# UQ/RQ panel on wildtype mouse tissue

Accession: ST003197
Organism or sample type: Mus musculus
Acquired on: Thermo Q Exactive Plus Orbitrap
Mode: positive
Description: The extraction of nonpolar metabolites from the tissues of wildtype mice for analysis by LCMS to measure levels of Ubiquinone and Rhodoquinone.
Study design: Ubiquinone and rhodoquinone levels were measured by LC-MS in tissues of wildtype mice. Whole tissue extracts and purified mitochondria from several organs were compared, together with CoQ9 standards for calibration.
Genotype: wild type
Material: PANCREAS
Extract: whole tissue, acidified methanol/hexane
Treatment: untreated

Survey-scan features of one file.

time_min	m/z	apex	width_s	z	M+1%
0.06	814.700	5.9e4	1	-	-
0.15	814.700	6.6e4	14	-	-
0.29	814.545	8.3e4	1	-	-
0.36	814.698	6.1e4	1	-	-
0.39	774.529	5.4e4	2	-	-
0.40	814.545	9.3e4	5	-	-
0.41	814.679	6.6e4	5	-	-
0.45	731.555	5.2e4	2	-	-
0.45	814.675	9.9e4	1	-	-
0.46	814.524	1.0e5	3	-	-
0.46	830.556	5.8e4	6	-	-
0.47	774.528	8.7e4	3	-	-
0.47	774.549	9.3e4	4	-	-
0.47	819.582	6.2e4	6	1	70
0.47	758.342	5.0e4	5	-	-
0.47	834.603	3.0e5	4	1	49
0.47	727.546	2.5e5	6	-	-
0.47	816.658	2.3e5	4	1	53
0.47	738.543	1.8e5	6	1	47
0.47	731.559	6.9e4	2	-	-
0.47	902.571	5.9e4	1	-	-
0.47	704.566	5.6e4	6	1	33
0.47	784.583	2.6e6	4	1	44
0.47	792.553	2.3e6	5	1	49
0.47	811.601	2.0e6	4	-	-
0.47	786.599	1.9e6	4	1	42
0.47	808.584	1.2e6	4	1	48
0.47	789.626	7.9e5	4	-	-
0.47	812.615	4.9e5	1	-	-
0.47	796.584	1.4e5	4	1	46
0.47	842.682	7.6e4	2	1	44
0.47	758.855	7.5e4	4	-	-
0.47	758.798	5.9e4	4	-	-
0.48	813.698	2.5e5	1	1	53
0.48	773.597	1.0e5	5	-	-
0.48	692.524	7.8e4	7	1	47
0.48	768.554	1.9e6	6	1	48
0.48	718.538	6.4e5	6	1	44
0.48	798.611	7.8e4	4	-	-
0.48	815.532	5.1e4	3	-	-
0.49	814.544	1.0e5	5	-	-
0.50	902.584	6.0e4	5	-	-
0.60	834.597	4.7e4	2	-	-
0.63	716.524	1.5e5	36	1	50
0.63	724.528	5.0e5	32	-	-
0.63	748.517	9.1e4	30	-	-
0.63	753.561	4.8e4	16	-	-
0.64	792.554	9.9e5	44	-	-
0.64	738.543	9.1e4	48	-	-
0.64	726.542	3.1e5	48	-	-
0.64	751.547	3.0e5	17	-	-
0.64	766.548	2.4e5	166	1	49
0.65	742.539	3.5e5	27	1	47
0.65	651.533	1.0e5	65	-	-
0.65	701.531	8.2e4	31	-	-
0.66	752.555	1.4e5	16	-	-
0.66	750.543	5.7e5	31	-	-
0.67	793.557	4.9e5	41	-	-
0.67	700.527	1.8e5	30	-	-
0.67	812.560	1.6e5	10	-	-
0.67	772.591	1.0e5	9	-	-
0.67	652.536	5.6e4	47	-	-
0.67	749.523	5.3e4	40	-	-
0.68	725.531	2.5e5	28	-	-
0.68	727.546	1.3e5	47	-	-
0.69	814.680	7.5e4	5	-	-
0.69	773.597	4.8e4	16	-	-
0.69	754.548	4.8e4	30	1	48
0.69	783.572	5.5e5	65	-	-
0.69	796.583	6.3e4	7	-	-
0.70	858.506	7.0e4	118	-	-
0.71	692.524	4.9e4	43	-	-
0.71	759.573	2.1e6	127	-	-
0.71	835.617	5.4e4	53	-	-
0.71	812.592	1.5e5	1	-	-
0.71	817.664	5.3e4	57	-	-
0.72	814.699	7.3e4	2	-	-
0.72	758.570	4.4e6	132	-	-
0.72	904.591	8.8e5	20	1	54
0.72	834.612	1.0e5	66	-	-
0.72	881.609	5.1e4	7	1	32
0.72	902.584	6.5e4	24	1	58
0.73	736.578	8.9e4	67	-	-
0.73	880.598	7.9e4	17	-	-
0.74	812.593	1.5e5	1	-	-
0.74	876.557	5.7e4	25	-	-
0.74	925.515	1.0e5	5	1	57
0.74	814.544	9.2e4	9	-	-
0.75	799.534	5.2e4	3	-	-
0.75	805.557	5.1e4	48	-	-
0.75	797.522	9.8e4	3	-	-
0.75	822.539	6.2e4	3	1	55
0.75	848.556	7.9e4	3	1	50
0.76	824.556	4.8e4	3	1	48
0.76	796.520	1.9e5	3	-	-
0.76	820.523	5.6e4	3	-	-
0.76	798.530	1.3e5	3	-	-
0.76	804.554	1.0e5	47	-	-
0.76	832.586	1.3e5	13	1	49
0.78	740.524	9.7e4	64	-	-
